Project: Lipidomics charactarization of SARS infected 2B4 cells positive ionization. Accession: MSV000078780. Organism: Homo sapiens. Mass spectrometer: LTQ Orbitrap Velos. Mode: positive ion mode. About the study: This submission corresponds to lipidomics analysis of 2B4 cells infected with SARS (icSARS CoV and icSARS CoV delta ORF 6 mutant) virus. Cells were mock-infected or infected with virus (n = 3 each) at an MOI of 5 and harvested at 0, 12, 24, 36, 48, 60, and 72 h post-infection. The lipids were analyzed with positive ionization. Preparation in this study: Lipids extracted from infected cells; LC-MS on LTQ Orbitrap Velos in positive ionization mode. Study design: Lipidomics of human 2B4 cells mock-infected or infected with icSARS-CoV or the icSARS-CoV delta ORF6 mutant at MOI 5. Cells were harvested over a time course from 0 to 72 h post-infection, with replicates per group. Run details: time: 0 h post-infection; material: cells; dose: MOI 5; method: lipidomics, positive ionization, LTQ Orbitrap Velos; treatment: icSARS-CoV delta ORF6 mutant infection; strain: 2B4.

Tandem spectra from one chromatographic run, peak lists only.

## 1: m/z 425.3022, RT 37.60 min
175.1026 7
203.0976 34
204.0709 4
233.1399 6
257.0893 27
313.1428 18
369.2338 100
407.2646 5

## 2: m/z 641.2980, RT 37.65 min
267.2032 63
339.9695 20
584.3333 20
585.3453 14
624.2089 100

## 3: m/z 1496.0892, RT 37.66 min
732.5426 77
746.5834 13
764.5491 100
778.6611 12
790.5815 5
915.7014 6
1437.1223 5

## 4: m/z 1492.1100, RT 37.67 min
732.5314 66
733.5427 88
734.5793 49
746.5543 8
747.5620 12
748.6177 7
758.5424 53
759.5552 100
760.5554 77
772.6907 8
773.6069 13
774.5696 10
915.6870 5
916.6162 6
917.6035 5
942.6541 5
943.7218 5
1433.0250 13

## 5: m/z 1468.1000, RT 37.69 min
703.5765 11
704.6039 10
732.5801 32
733.5641 70
734.5739 100
735.5889 85
736.5717 30
746.7158 4
747.6766 10
748.6321 16
749.6487 12
761.6649 4
764.5913 13
765.6588 14
916.8712 5
917.6635 4
918.6879 5
947.7195 11
948.6179 15
1409.0649 9

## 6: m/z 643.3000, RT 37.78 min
267.2210 36
268.2135 13
269.2228 14
340.0147 5
341.9845 11
626.1969 100

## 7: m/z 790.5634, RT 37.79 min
183.9983 30
605.5644 100
649.5408 14

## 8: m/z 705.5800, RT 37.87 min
183.9959 100
184.9941 39
186.0201 14
687.5861 17

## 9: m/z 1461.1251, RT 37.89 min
703.5482 51
728.5554 5
729.5570 19
732.5580 20
758.5620 76
772.6460 9
915.5603 21
941.6254 100

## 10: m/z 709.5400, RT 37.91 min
184.0117 100
184.9998 45
186.0158 35

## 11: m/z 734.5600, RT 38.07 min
184.0014 100
184.9870 31
185.9959 13

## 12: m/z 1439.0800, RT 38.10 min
706.5061 100
707.4961 83
720.5752 13
721.5242 11
732.5497 95
733.5317 97
746.5127 13
747.6019 13
889.5715 4
890.5216 7
915.5863 6
916.6602 7
1379.9966 13

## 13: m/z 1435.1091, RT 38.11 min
703.5891 64
717.5776 5
732.5924 78
746.6660 8
915.6294 100

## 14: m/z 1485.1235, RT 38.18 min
703.5506 52
732.6577 4
752.5904 4
753.5345 6
782.5841 87
796.6812 12
965.6560 100

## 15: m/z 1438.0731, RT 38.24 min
706.5756 84
720.5469 12
732.5640 100
733.5160 5
746.6036 12
889.6459 5
915.5947 5
1379.0688 6

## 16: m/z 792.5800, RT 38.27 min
184.0313 100
606.5941 5
607.5994 23
651.5467 27

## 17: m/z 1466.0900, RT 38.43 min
707.5176 4
732.5656 63
733.5573 100
734.5511 60
746.5702 10
747.5847 14
748.6027 9
916.6578 5
917.6705 4
1407.0474 6

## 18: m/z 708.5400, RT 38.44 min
184.0055 100
184.9962 34
185.9967 14
652.3615 7

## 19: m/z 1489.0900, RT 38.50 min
705.5974 5
706.5432 69
707.5382 60
720.5447 8
721.5861 8
732.5905 5
756.6517 6
757.5801 4
782.5739 79
783.5760 100
796.6069 10
797.6044 12
965.7471 5
966.6428 6
1430.1504 8

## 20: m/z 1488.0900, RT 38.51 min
705.8763 7
706.5720 80
720.5703 11
732.5427 5
756.5449 6
782.5991 100
783.6254 6
796.6082 14
889.7124 5
965.6343 8
1429.0762 7

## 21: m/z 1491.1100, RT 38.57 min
732.5634 92
733.5692 77
746.5694 11
747.6388 11
758.5659 92
759.5793 100
772.6382 12
773.6005 15
915.6777 5
916.6232 6
942.6395 6
1432.0222 12

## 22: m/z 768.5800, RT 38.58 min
184.0017 100
184.9920 25
185.9930 9
625.5117 4
627.5375 26

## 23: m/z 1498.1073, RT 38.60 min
716.5557 5
732.5697 49
746.5618 10
766.5944 100
780.6023 10
792.6044 7
915.6219 7
1439.0754 5

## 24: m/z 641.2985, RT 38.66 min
267.1786 64
339.9351 21
624.1835 100

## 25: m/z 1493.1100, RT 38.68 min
732.6254 41
733.5605 100
734.5509 81
735.6323 39
746.5815 4
747.6009 10
748.6146 8
749.6593 6
758.5646 34
759.5698 85
760.5621 99
761.5615 51
773.6664 14
774.5446 12
916.6627 7
917.6667 5
942.7222 4
943.6222 7
944.6973 4
1434.0372 11

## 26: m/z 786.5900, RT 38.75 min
184.0333 100
185.0231 25
186.0417 12
645.5233 15
743.5095 18

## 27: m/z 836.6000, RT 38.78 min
184.0069 100
185.0133 20
651.5511 24

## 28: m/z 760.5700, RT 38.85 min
184.0405 100
185.0286 27
186.0442 10

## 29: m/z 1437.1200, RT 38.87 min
704.6557 5
705.6023 72
719.6642 4
732.5685 97
733.5631 8
746.6676 10
915.6178 100
916.6246 8
917.6416 5

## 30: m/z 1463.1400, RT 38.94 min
704.7119 5
705.5807 56
758.5636 100
759.5801 5
772.6010 8
941.6187 81
942.7549 4

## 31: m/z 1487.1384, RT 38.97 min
703.5736 5
705.5932 55
782.5836 100
783.5588 5
784.5624 8
796.5878 9
965.6372 88
966.7507 6
967.6670 11

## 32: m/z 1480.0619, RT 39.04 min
720.6008 58
721.6661 55
722.6667 53
732.7371 9
733.6345 8
734.6142 14
736.6547 5
747.7076 10
748.7723 9
758.6382 66
759.5942 100
760.5880 59
772.7655 6
773.6541 17
774.8722 8
905.8046 6
941.7963 5
942.8236 8
943.8702 7
1421.2593 16

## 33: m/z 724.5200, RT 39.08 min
359.2514 16
360.2543 32
361.2430 22
364.2605 74
365.2496 100
366.2596 56
583.5344 6
648.3906 5
668.3793 30
706.5292 37

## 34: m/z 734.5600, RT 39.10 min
183.9917 100
184.9789 30
185.9787 12
350.1860 8

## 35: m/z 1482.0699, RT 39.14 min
721.4433 34
722.6022 66
723.7135 49
724.7253 34
730.6606 8
747.7819 14
758.6473 12
759.6459 40
760.6716 100
761.6349 42
762.5342 24
766.6267 25
774.7578 17
778.9927 9
809.5723 10
832.6825 9
852.8276 11
890.4622 11
904.7269 9
906.9419 8
907.6827 31
976.6864 16

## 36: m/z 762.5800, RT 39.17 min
184.0181 100
185.0115 26
186.0259 27
187.0128 6
577.5515 30
621.4880 8
744.6064 5

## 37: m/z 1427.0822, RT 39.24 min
705.6446 33
706.5775 91
707.7175 25
719.9650 7
720.7061 42
721.5994 100
722.7578 35
734.6714 7
735.6829 24
736.7357 4
805.6993 10
844.8527 6
889.6428 4
903.7467 35
904.7017 51
905.6493 49
1368.3829 9

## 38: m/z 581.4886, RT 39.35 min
123.1188 7
159.1174 4
173.1333 4
185.1250 7
201.0920 5
261.2011 6
265.2374 5
267.1916 15
277.2419 8
279.2293 100
283.1815 10
285.2263 4
419.3300 5
469.3404 11
489.4346 10
507.4500 7
525.3220 69
563.5484 26
564.8677 9

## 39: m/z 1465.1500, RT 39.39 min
705.6219 26
706.5928 65
707.5815 40
720.5922 5
721.7371 5
732.5757 25
733.6133 25
746.6230 4
758.5678 61
759.5981 100
760.5763 43
772.6237 6
773.5768 11
774.6346 6
941.6865 29
942.6759 66
943.6265 57
1406.1431 6

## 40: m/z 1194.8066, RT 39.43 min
563.2045 18
619.2804 20
675.3409 36
729.2057 60
731.4073 53
785.2614 100
787.3723 12
841.3137 98
843.5111 11
896.7212 10
897.4537 48
899.5820 11
953.3817 15

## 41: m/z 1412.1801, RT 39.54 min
705.6021 47
706.5925 100
707.5714 61
720.6392 8
888.7013 15
889.6598 51
890.6547 45

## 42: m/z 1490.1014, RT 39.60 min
705.5797 13
706.5729 19
732.5397 87
746.5895 13
758.5548 100
772.5695 15
784.5992 32
785.5947 24
915.7217 5
941.6160 5
967.6169 19
968.6569 27
1431.1146 7

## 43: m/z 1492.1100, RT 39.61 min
706.5786 12
707.6332 14
708.6772 7
732.5543 56
733.5710 91
734.5704 50
746.5946 10
747.5955 12
748.5814 8
758.5789 61
759.5804 100
760.5994 63
772.6664 8
773.6323 13
774.5848 9
784.6144 9
785.5869 20
786.5977 18
968.6805 10
969.6519 13
970.6907 9
1433.0586 13

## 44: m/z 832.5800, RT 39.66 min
183.9992 100
633.5784 7
647.6093 7
772.5213 19
773.5059 18

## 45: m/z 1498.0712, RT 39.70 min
690.6204 15
705.7725 20
706.6292 49
707.6417 34
714.6072 21
716.6686 27
732.5656 70
740.6743 44
758.6199 49
766.6061 100
772.5399 16
784.6492 29
790.6617 28
791.7151 63
792.6445 74
793.6724 42
805.6422 15
808.4681 49
974.6412 30
975.6936 37
976.6921 28
1439.1075 20

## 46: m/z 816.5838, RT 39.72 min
184.0016 100
550.3326 18
631.5917 26
675.5699 26

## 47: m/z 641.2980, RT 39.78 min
267.2049 62
339.9503 19
584.3738 5
585.3910 17
624.1900 100

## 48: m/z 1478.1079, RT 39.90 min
720.5977 94
732.6731 25
734.6160 13
746.6204 30
758.5942 100
772.6902 15
903.6547 5
941.6492 7
1419.1610 8

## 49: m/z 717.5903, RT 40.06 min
184.0005 100
185.0007 14
576.5275 6
577.5054 45
700.5668 12

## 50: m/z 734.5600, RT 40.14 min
184.0401 100
185.0395 26
186.0263 12

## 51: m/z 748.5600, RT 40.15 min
184.0007 54
185.0070 17
185.9949 7
359.2130 29
361.3127 4
364.2239 5
388.2306 17
390.2378 100
730.5446 20

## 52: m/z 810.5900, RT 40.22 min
184.0260 100
184.9955 16

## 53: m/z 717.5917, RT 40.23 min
184.0251 100
185.0134 6
575.5451 5
576.5294 74
699.6037 11

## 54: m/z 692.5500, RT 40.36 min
183.9971 100
184.9941 22
186.0214 9
636.4222 18
692.5464 5

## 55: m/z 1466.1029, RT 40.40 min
707.5902 4
720.5796 90
732.6019 5
733.6710 8
734.6085 19
746.5945 100
759.7188 6
760.6277 18
929.7766 5
1407.0986 7

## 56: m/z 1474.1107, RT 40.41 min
690.5875 75
704.6266 10
716.5972 24
730.6838 4
758.5889 28
783.6531 5
784.6121 100
798.6564 14
873.6868 4
967.6135 10
1415.0851 8

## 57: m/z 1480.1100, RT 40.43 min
690.6139 22
720.5814 25
721.6007 39
722.6063 21
732.5767 41
733.5914 82
734.5826 50
735.6306 7
746.6100 56
747.5815 100
748.6011 55
758.5835 26
759.5854 52
760.6072 37
761.6884 12
762.6345 7
772.6354 6
773.6617 11
774.7180 10
790.5875 33
917.7235 7
1421.1051 17

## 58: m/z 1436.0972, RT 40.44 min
690.5563 90
704.6921 12
716.6124 9
720.6511 8
746.5797 100
760.6227 14
929.7357 9
1377.1123 6

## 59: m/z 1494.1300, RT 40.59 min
746.6096 57
747.6152 100
748.6168 61
760.6232 10
761.5885 18
762.6129 10
930.6763 5
931.8013 5
1435.0364 6

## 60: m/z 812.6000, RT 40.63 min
184.0308 100
185.0148 21
186.0356 7
627.5901 38
671.5425 5
753.5190 17
769.5333 4
